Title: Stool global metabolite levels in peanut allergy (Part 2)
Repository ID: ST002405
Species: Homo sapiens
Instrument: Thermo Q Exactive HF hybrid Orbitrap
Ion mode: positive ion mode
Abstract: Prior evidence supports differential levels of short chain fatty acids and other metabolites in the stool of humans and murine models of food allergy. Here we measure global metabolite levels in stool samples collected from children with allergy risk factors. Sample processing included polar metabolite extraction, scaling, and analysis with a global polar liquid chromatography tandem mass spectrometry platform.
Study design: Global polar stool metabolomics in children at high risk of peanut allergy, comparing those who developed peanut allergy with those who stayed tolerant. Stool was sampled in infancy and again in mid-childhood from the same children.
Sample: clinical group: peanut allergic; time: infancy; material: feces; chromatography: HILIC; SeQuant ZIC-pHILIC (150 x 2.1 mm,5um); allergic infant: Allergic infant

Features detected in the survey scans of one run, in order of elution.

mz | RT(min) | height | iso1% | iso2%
252.0915 | 9.74 | 1.8e5 | - | -
245.1621 | 9.74 | 1.8e5 | - | -
252.0889 | 9.74 | 1.7e5 | - | -
234.0985 | 9.74 | 1.5e5 | - | -
409.1797 | 9.74 | 1.3e5 | - | -
308.1326 | 9.74 | 1.2e5 | - | -
206.6317 | 9.74 | 1.2e5 | - | -
226.0694 | 9.74 | 1.1e5 | - | -
309.1275 | 9.74 | 1.1e5 | - | -
247.1299 | 9.77 | 4.3e5 | 10 | 19
210.1013 | 9.77 | 2.2e5 | - | -
244.1281 | 9.77 | 2.0e5 | - | -
140.0710 | 9.77 | 2.0e5 | - | -
264.1455 | 9.77 | 1.9e5 | - | -
238.0701 | 9.77 | 1.4e5 | - | -
238.0723 | 9.77 | 1.4e5 | - | -
250.0736 | 9.77 | 1.1e5 | - | -
240.1073 | 9.77 | 1.0e5 | - | -
186.0765 | 9.79 | 6.6e5 | - | -
272.1351 | 9.79 | 5.8e5 | 13 | -
296.1330 | 9.79 | 4.3e5 | - | -
296.1354 | 9.79 | 4.2e5 | - | -
294.1199 | 9.79 | 4.0e5 | - | -
247.1280 | 9.79 | 3.7e5 | - | -
288.2022 | 9.79 | 2.7e5 | - | -
190.1439 | 9.79 | 2.4e5 | - | -
230.1572 | 9.79 | 2.2e5 | - | -
337.0624 | 9.79 | 2.1e5 | - | -
245.1597 | 9.79 | 2.1e5 | - | -
334.1876 | 9.79 | 2.0e5 | - | -
334.1843 | 9.79 | 1.8e5 | - | -
214.0900 | 9.79 | 1.8e5 | - | -
74.0608 | 9.79 | 1.8e5 | - | -
280.0863 | 9.79 | 1.6e5 | - | -
226.0930 | 9.79 | 1.3e5 | - | -
255.1087 | 9.79 | 1.1e5 | - | -
213.1234 | 9.81 | 6.0e5 | - | -
294.1171 | 9.81 | 5.9e5 | - | -
272.1329 | 9.81 | 5.7e5 | 13 | -
301.1410 | 9.81 | 4.2e5 | 26 | -
144.9827 | 9.81 | 3.4e5 | - | -
337.0658 | 9.81 | 2.6e5 | - | -
244.1305 | 9.81 | 2.1e5 | - | -
280.0835 | 9.81 | 1.9e5 | - | -
398.1638 | 9.81 | 1.8e5 | - | -
155.0107 | 9.81 | 1.4e5 | - | -
408.1596 | 9.81 | 1.3e5 | - | -
159.0442 | 9.81 | 1.0e5 | - | -
345.1315 | 9.81 | 9.9e4 | - | -
158.0817 | 9.84 | 3.2e5 | - | -
164.0921 | 9.84 | 2.5e5 | - | -
180.1599 | 9.84 | 1.4e5 | - | -
502.2632 | 9.84 | 1.1e5 | - | -
301.1382 | 9.86 | 6.1e5 | 18 | -
205.0910 | 9.86 | 6.0e5 | - | -
227.1016 | 9.86 | 3.4e5 | - | -
88.0763 | 9.86 | 2.3e5 | - | -
171.1494 | 9.86 | 2.0e5 | - | -
138.0553 | 9.86 | 1.8e5 | - | -
162.0901 | 9.86 | 1.7e5 | - | -
761.3398 | 9.86 | 1.6e5 | - | -
345.1271 | 9.86 | 1.4e5 | - | -
147.0654 | 9.86 | 1.2e5 | - | -
103.0394 | 9.86 | 1.1e5 | - | -
230.1032 | 9.86 | 9.8e4 | - | -
162.1484 | 9.89 | 6.9e5 | - | -
260.1959 | 9.89 | 6.5e5 | 11 | -
146.1485 | 9.89 | 6.1e5 | - | -
260.1982 | 9.89 | 5.9e5 | 12 | -
319.0654 | 9.89 | 5.5e5 | 26 | -
171.1132 | 9.89 | 4.8e5 | - | -
169.0976 | 9.89 | 3.9e5 | - | -
130.0867 | 9.89 | 3.6e5 | - | -
277.0908 | 9.89 | 3.6e5 | - | -
316.0985 | 9.89 | 3.0e5 | - | -
139.0183 | 9.89 | 2.9e5 | - | -
305.1330 | 9.89 | 2.4e5 | 18 | -
162.0379 | 9.89 | 2.3e5 | - | -
323.1225 | 9.89 | 2.2e5 | - | -
146.9807 | 9.89 | 2.1e5 | - | -
163.0787 | 9.89 | 1.6e5 | - | -
398.1689 | 9.89 | 1.4e5 | - | -
102.0919 | 9.89 | 1.3e5 | - | -
160.0611 | 9.89 | 1.3e5 | - | -
214.1271 | 9.89 | 1.2e5 | - | -
169.0555 | 9.89 | 1.2e5 | - | -
864.7224 | 9.89 | 1.2e5 | - | -
287.1227 | 9.89 | 1.2e5 | - | -
150.0588 | 9.89 | 1.2e5 | - | -
235.2009 | 9.89 | 1.1e5 | - | -
163.1100 | 9.91 | 7.8e5 | - | -
319.0621 | 9.91 | 7.0e5 | 20 | -
247.0591 | 9.91 | 4.4e5 | - | -
233.0623 | 9.91 | 3.9e5 | - | -
227.1037 | 9.91 | 3.0e5 | - | -
277.0883 | 9.91 | 3.0e5 | - | -
178.1078 | 9.91 | 3.0e5 | - | -
288.1176 | 9.91 | 2.8e5 | - | -
162.6028 | 9.91 | 2.2e5 | - | -
260.1121 | 9.91 | 1.4e5 | - | -
217.1190 | 9.91 | 1.4e5 | - | -
105.0430 | 9.91 | 1.3e5 | - | -
161.6230 | 9.94 | 4.4e5 | - | -
122.0851 | 9.94 | 4.1e5 | - | -
114.0669 | 9.94 | 4.0e5 | - | -
162.6048 | 9.94 | 3.7e5 | - | -
145.1056 | 9.94 | 3.6e5 | - | -
305.1361 | 9.94 | 2.9e5 | 15 | -
361.2007 | 9.94 | 2.9e5 | 21 | -
146.5373 | 9.94 | 2.3e5 | - | -
147.1528 | 9.94 | 2.0e5 | - | -
244.0805 | 9.94 | 1.9e5 | - | -
157.0498 | 9.94 | 1.8e5 | - | -
323.1201 | 9.94 | 1.7e5 | - | -
234.0766 | 9.94 | 1.6e5 | - | -
107.8781 | 9.94 | 1.5e5 | - | -
96.2249 | 9.94 | 1.4e5 | - | -
305.0861 | 9.97 | 7.1e5 | 20 | -
218.1129 | 9.97 | 5.5e5 | - | -
145.6986 | 9.97 | 5.5e5 | - | -
247.0569 | 9.97 | 4.8e5 | - | -
146.5388 | 9.97 | 4.3e5 | - | -
333.1907 | 9.97 | 4.2e5 | 17 | -
233.0645 | 9.97 | 4.1e5 | - | -
128.0711 | 9.97 | 3.7e5 | - | -
152.0568 | 9.97 | 3.4e5 | - | -
162.0916 | 9.97 | 2.8e5 | - | -
162.1870 | 9.97 | 2.7e5 | - | -
288.1206 | 9.97 | 2.7e5 | - | -
86.0972 | 9.97 | 2.5e5 | - | -
136.0622 | 9.97 | 2.1e5 | - | -
339.1417 | 9.97 | 2.1e5 | - | -
332.1910 | 9.97 | 1.8e5 | - | -
349.1128 | 9.97 | 1.8e5 | - | -
145.7311 | 9.97 | 1.6e5 | - | -
180.0868 | 9.97 | 1.5e5 | - | -
212.0531 | 9.97 | 1.5e5 | - | -
317.2177 | 9.97 | 1.5e5 | - | -
407.1364 | 9.97 | 1.4e5 | - | -
279.0998 | 9.97 | 1.4e5 | - | -
277.1393 | 9.97 | 1.4e5 | - | -
129.0550 | 9.97 | 1.4e5 | - | -
193.0711 | 9.99 | 8.1e5 | - | -
300.1275 | 9.99 | 6.6e5 | - | -
218.1145 | 9.99 | 6.6e5 | - | -
87.0447 | 9.99 | 4.7e5 | - | -
259.0938 | 9.99 | 4.7e5 | - | -
361.1964 | 9.99 | 3.5e5 | 18 | -
333.1942 | 9.99 | 3.4e5 | 21 | -
144.9829 | 9.99 | 3.0e5 | - | -
712.8119 | 9.99 | 2.0e5 | - | -
102.0920 | 9.99 | 1.7e5 | - | -
134.1179 | 9.99 | 1.5e5 | - | -
347.2270 | 9.99 | 1.4e5 | - | -
86.3601 | 9.99 | 1.3e5 | - | -
77.9412 | 9.99 | 1.2e5 | - | -
235.2027 | 9.99 | 1.2e5 | - | -
77.7726 | 9.99 | 1.1e5 | - | -
305.0831 | 10.02 | 7.9e5 | 18 | -
259.0913 | 10.02 | 4.9e5 | - | -
152.1285 | 10.02 | 4.1e5 | - | -
146.0538 | 10.02 | 3.5e5 | - | -
149.0271 | 10.02 | 2.7e5 | - | -
234.1078 | 10.02 | 1.9e5 | - | -
332.1941 | 10.02 | 1.8e5 | - | -
374.2394 | 10.02 | 1.7e5 | - | -
761.8395 | 10.02 | 1.5e5 | - | -
305.1816 | 10.02 | 1.4e5 | - | -
111.0446 | 10.02 | 1.4e5 | - | -
165.0551 | 10.02 | 1.3e5 | - | -
145.5678 | 10.02 | 1.3e5 | - | -
375.2336 | 10.02 | 1.3e5 | - | -
144.0712 | 10.02 | 1.3e5 | - | -
139.0391 | 10.02 | 1.3e5 | - | -
146.1865 | 10.02 | 1.2e5 | - | -
146.6709 | 10.02 | 1.1e5 | - | -
375.1401 | 10.02 | 1.1e5 | - | -
300.1306 | 10.05 | 7.4e5 | 17 | -
213.1242 | 10.05 | 6.9e5 | - | -
406.1302 | 10.05 | 6.6e5 | - | -
164.0672 | 10.05 | 3.0e5 | - | -
339.1385 | 10.05 | 2.6e5 | - | -
128.0713 | 10.05 | 2.6e5 | - | -
186.0769 | 10.05 | 2.4e5 | - | -
349.1086 | 10.05 | 2.3e5 | - | -
102.0555 | 10.05 | 2.3e5 | - | -
178.1080 | 10.05 | 2.0e5 | - | -
180.1598 | 10.05 | 1.9e5 | - | -
188.0350 | 10.05 | 1.8e5 | - | -
146.9806 | 10.05 | 1.5e5 | - | -
220.0813 | 10.05 | 1.4e5 | - | -
152.0572 | 10.05 | 1.2e5 | - | -
366.1417 | 10.05 | 1.2e5 | - | -
166.0151 | 10.05 | 1.1e5 | - | -
90.0921 | 10.05 | 1.1e5 | - | -
138.5638 | 10.05 | 1.0e5 | - | -
222.0981 | 10.07 | 7.2e5 | - | -
384.1485 | 10.07 | 6.9e5 | 23 | -
172.0676 | 10.07 | 4.9e5 | - | -
139.0183 | 10.07 | 4.1e5 | - | -
150.0764 | 10.07 | 3.9e5 | - | -
163.1330 | 10.07 | 3.7e5 | - | -
231.1463 | 10.07 | 1.9e5 | - | -
214.0816 | 10.07 | 1.8e5 | - | -
370.1712 | 10.07 | 1.5e5 | - | -
713.3129 | 10.07 | 1.4e5 | - | -
279.0701 | 10.07 | 1.3e5 | - | -
805.3638 | 10.07 | 1.2e5 | - | -
864.3888 | 10.07 | 1.1e5 | - | -
351.1768 | 10.07 | 1.0e5 | - | -
297.1058 | 10.07 | 1.0e5 | - | -
317.1337 | 10.07 | 1.0e5 | - | -
406.1345 | 10.10 | 5.7e5 | - | -
275.1250 | 10.10 | 5.0e5 | 22 | -
147.0224 | 10.10 | 4.9e5 | - | -
275.1898 | 10.10 | 3.8e5 | - | -
134.1098 | 10.10 | 3.4e5 | - | -
137.5977 | 10.10 | 3.3e5 | - | -
318.1756 | 10.10 | 1.8e5 | - | -
147.0765 | 10.10 | 1.3e5 | - | -
263.1306 | 10.10 | 1.3e5 | - | -
334.1524 | 10.10 | 1.2e5 | - | -
309.1114 | 10.10 | 1.0e5 | - | -
384.1521 | 10.12 | 6.2e5 | 26 | -
275.1225 | 10.12 | 4.8e5 | 23 | -
114.0668 | 10.12 | 3.4e5 | - | -
130.1594 | 10.12 | 3.0e5 | - | -
88.0765 | 10.12 | 1.9e5 | - | -
74.0608 | 10.12 | 1.6e5 | - | -
220.0826 | 10.12 | 1.3e5 | - | -
318.1790 | 10.12 | 1.1e5 | - | -
147.0228 | 10.15 | 5.5e5 | - | -
207.1055 | 10.15 | 3.6e5 | - | -
74.0245 | 10.15 | 2.6e5 | - | -
217.1553 | 10.15 | 2.4e5 | - | -
214.0833 | 10.15 | 2.1e5 | - | -
123.0408 | 10.15 | 2.0e5 | - | -
234.1095 | 10.15 | 1.7e5 | - | -
160.1086 | 10.15 | 1.7e5 | - | -
279.0727 | 10.15 | 1.5e5 | - | -
712.8192 | 10.15 | 1.2e5 | - | -
149.0943 | 10.15 | 9.8e4 | - | -
264.1069 | 10.17 | 4.5e5 | - | -
229.1179 | 10.17 | 3.6e5 | - | -
148.0642 | 10.17 | 1.9e5 | - | -
148.1298 | 10.17 | 1.8e5 | - | -
122.0851 | 10.17 | 1.4e5 | - | -
104.0518 | 10.17 | 1.4e5 | - | -
257.0863 | 10.17 | 1.2e5 | - | -
135.0787 | 10.17 | 1.0e5 | - | -
84.0815 | 10.20 | 3.9e5 | - | -
261.1070 | 10.20 | 1.1e5 | - | -
300.3424 | 10.22 | 4.1e5 | - | -
217.1558 | 10.22 | 1.4e5 | - | -
247.1858 | 10.22 | 1.2e5 | - | -
117.0745 | 10.22 | 1.2e5 | - | -
97.9921 | 10.22 | 1.1e5 | - | -
275.1358 | 10.25 | 7.9e5 | 17 | -
425.1789 | 10.25 | 5.6e5 | 18 | -
425.1746 | 10.25 | 4.7e5 | 21 | -
439.1947 | 10.25 | 3.9e5 | 19 | -
248.1118 | 10.25 | 2.4e5 | - | -
214.0707 | 10.25 | 1.8e5 | - | -
163.0718 | 10.25 | 1.7e5 | - | -
201.6266 | 10.25 | 1.3e5 | - | -
93.0552 | 10.25 | 1.0e5 | - | -
205.0906 | 10.28 | 3.6e5 | - | -
439.1906 | 10.28 | 3.4e5 | 22 | -
358.1728 | 10.28 | 1.3e5 | - | -
130.0505 | 10.28 | 1.2e5 | - | -
263.0768 | 10.28 | 1.1e5 | - | -
600.2283 | 10.31 | 6.7e5 | 40 | -
315.0866 | 10.31 | 5.7e5 | 16 | -
244.1188 | 10.31 | 4.6e5 | 11 | -
181.0613 | 10.31 | 4.4e5 | - | -
274.0120 | 10.31 | 4.0e5 | - | -
484.7464 | 10.31 | 3.9e5 | 36 | -
163.1334 | 10.31 | 3.1e5 | - | -
248.1141 | 10.31 | 2.7e5 | - | -
281.0878 | 10.31 | 2.2e5 | - | -
261.1094 | 10.31 | 2.1e5 | - | -
606.1825 | 10.31 | 1.9e5 | - | -
358.1693 | 10.31 | 1.9e5 | - | -
561.7973 | 10.31 | 1.6e5 | - | -
309.2283 | 10.31 | 1.4e5 | - | -
334.1590 | 10.31 | 1.3e5 | - | -
158.0817 | 10.31 | 1.1e5 | - | -
583.1959 | 10.31 | 1.1e5 | - | -
130.0502 | 10.31 | 1.0e5 | - | -
104.0523 | 10.31 | 9.8e4 | - | -
275.1340 | 10.33 | 7.1e5 | 19 | -
197.0448 | 10.33 | 6.1e5 | - | -
600.2227 | 10.33 | 5.8e5 | 46 | -
178.0714 | 10.33 | 5.4e5 | - | -
264.1086 | 10.33 | 5.0e5 | - | -
296.1331 | 10.33 | 3.7e5 | 8 | -
204.0978 | 10.33 | 3.1e5 | - | -
484.7417 | 10.33 | 2.5e5 | 56 | -
236.1829 | 10.33 | 2.2e5 | - | -
187.0717 | 10.33 | 1.8e5 | - | -
281.0858 | 10.33 | 1.8e5 | - | -
538.2217 | 10.33 | 1.4e5 | - | -
369.1486 | 10.33 | 1.4e5 | - | -
148.0650 | 10.33 | 1.3e5 | - | -
182.0454 | 10.33 | 1.3e5 | - | -
290.1720 | 10.33 | 1.2e5 | - | -
275.1709 | 10.33 | 1.2e5 | - | -
317.1261 | 10.33 | 1.1e5 | - | -
96.0450 | 10.33 | 1.1e5 | - | -
623.1922 | 10.37 | 4.3e5 | 25 | -
218.1030 | 10.37 | 3.5e5 | - | -
601.2083 | 10.37 | 3.2e5 | 28 | -
292.0144 | 10.37 | 3.1e5 | - | -
167.0344 | 10.37 | 2.4e5 | - | -
214.0914 | 10.37 | 2.3e5 | - | -
151.0396 | 10.37 | 2.3e5 | - | -
179.0343 | 10.37 | 2.2e5 | - | -
215.0556 | 10.37 | 1.9e5 | - | -
85.0291 | 10.37 | 1.9e5 | - | -
97.0292 | 10.37 | 1.8e5 | - | -
401.1744 | 10.37 | 1.4e5 | - | -
229.0824 | 10.37 | 1.2e5 | - | -
304.1867 | 10.37 | 1.1e5 | - | -
443.1858 | 10.37 | 1.1e5 | - | -
302.0882 | 10.37 | 1.1e5 | - | -
300.1708 | 10.37 | 1.0e5 | - | -
121.0289 | 10.39 | 8.2e5 | - | -
248.1317 | 10.39 | 1.9e5 | - | -
232.0811 | 10.39 | 1.8e5 | - | -
204.1426 | 10.39 | 1.8e5 | - | -
624.1911 | 10.39 | 1.4e5 | - | -
230.1129 | 10.39 | 1.2e5 | - | -
163.0720 | 10.39 | 1.2e5 | - | -
618.2330 | 10.41 | 4.0e5 | - | -
618.2391 | 10.41 | 3.6e5 | - | -
274.1736 | 10.41 | 3.5e5 | - | -
292.1934 | 10.41 | 3.0e5 | - | -
157.0502 | 10.41 | 2.5e5 | - | -
251.1232 | 10.41 | 2.3e5 | - | -
151.0391 | 10.41 | 1.9e5 | - | -
164.0921 | 10.41 | 1.9e5 | - | -
291.1199 | 10.41 | 1.9e5 | - | -
344.1884 | 10.41 | 1.8e5 | 24 | -
443.1885 | 10.41 | 1.7e5 | - | -
250.0915 | 10.41 | 1.7e5 | - | -
93.0554 | 10.41 | 1.5e5 | - | -
381.1527 | 10.41 | 1.5e5 | - | -
334.1619 | 10.41 | 1.4e5 | - | -
538.2277 | 10.41 | 1.4e5 | - | -
72.8168 | 10.41 | 1.1e5 | - | -
274.1385 | 10.41 | 1.1e5 | - | -
266.0692 | 10.41 | 1.1e5 | - | -
306.1502 | 10.41 | 1.0e5 | - | -
230.1147 | 10.41 | 1.0e5 | - | -
205.0823 | 10.45 | 4.7e5 | - | -
299.6692 | 10.45 | 4.6e5 | - | -
409.1799 | 10.45 | 4.1e5 | 19 | -
270.1183 | 10.45 | 3.3e5 | 9 | -
231.0983 | 10.45 | 3.1e5 | - | -
319.1324 | 10.45 | 2.4e5 | 19 | -
148.0610 | 10.45 | 2.1e5 | - | -
301.1026 | 10.45 | 2.0e5 | - | -
251.1249 | 10.45 | 1.8e5 | - | -
163.0605 | 10.45 | 1.8e5 | - | -
196.0610 | 10.45 | 1.7e5 | - | -
291.1174 | 10.45 | 1.6e5 | - | -
266.1056 | 10.45 | 1.6e5 | - | -
309.9159 | 10.45 | 1.5e5 | - | -
308.8241 | 10.45 | 1.4e5 | - | -
310.1695 | 10.45 | 1.3e5 | - | -
129.0548 | 10.45 | 1.3e5 | - | -
311.4119 | 10.45 | 1.2e5 | - | -
381.1490 | 10.45 | 1.1e5 | - | -
75.2260 | 10.45 | 1.0e5 | - | -
361.2068 | 10.45 | 1.0e5 | - | -
562.3009 | 10.45 | 1.0e5 | - | -
636.2447 | 10.47 | 7.7e5 | 31 | -
247.0931 | 10.47 | 5.8e5 | - | -
447.2069 | 10.47 | 5.5e5 | 21 | -
409.1839 | 10.47 | 3.5e5 | 23 | -
214.0716 | 10.47 | 3.1e5 | - | -
311.4164 | 10.47 | 3.1e5 | - | -
556.2386 | 10.47 | 2.6e5 | - | -
945.3508 | 10.47 | 2.0e5 | 48 | -
279.1004 | 10.47 | 1.9e5 | - | -
328.1425 | 10.47 | 1.9e5 | - | -
250.0933 | 10.47 | 1.8e5 | - | -
232.0826 | 10.47 | 1.6e5 | - | -
344.1855 | 10.47 | 1.3e5 | 33 | -
334.0992 | 10.47 | 1.3e5 | - | -
138.0555 | 10.47 | 1.3e5 | - | -
184.0609 | 10.47 | 1.1e5 | - | -
308.9198 | 10.47 | 1.1e5 | - | -
264.1089 | 10.51 | 5.2e5 | - | -
308.8190 | 10.51 | 3.2e5 | - | -
556.2334 | 10.51 | 2.8e5 | - | -
413.1747 | 10.51 | 2.8e5 | - | -
642.2026 | 10.51 | 2.7e5 | - | -
340.1599 | 10.51 | 2.4e5 | - | -
85.0291 | 10.51 | 2.1e5 | - | -
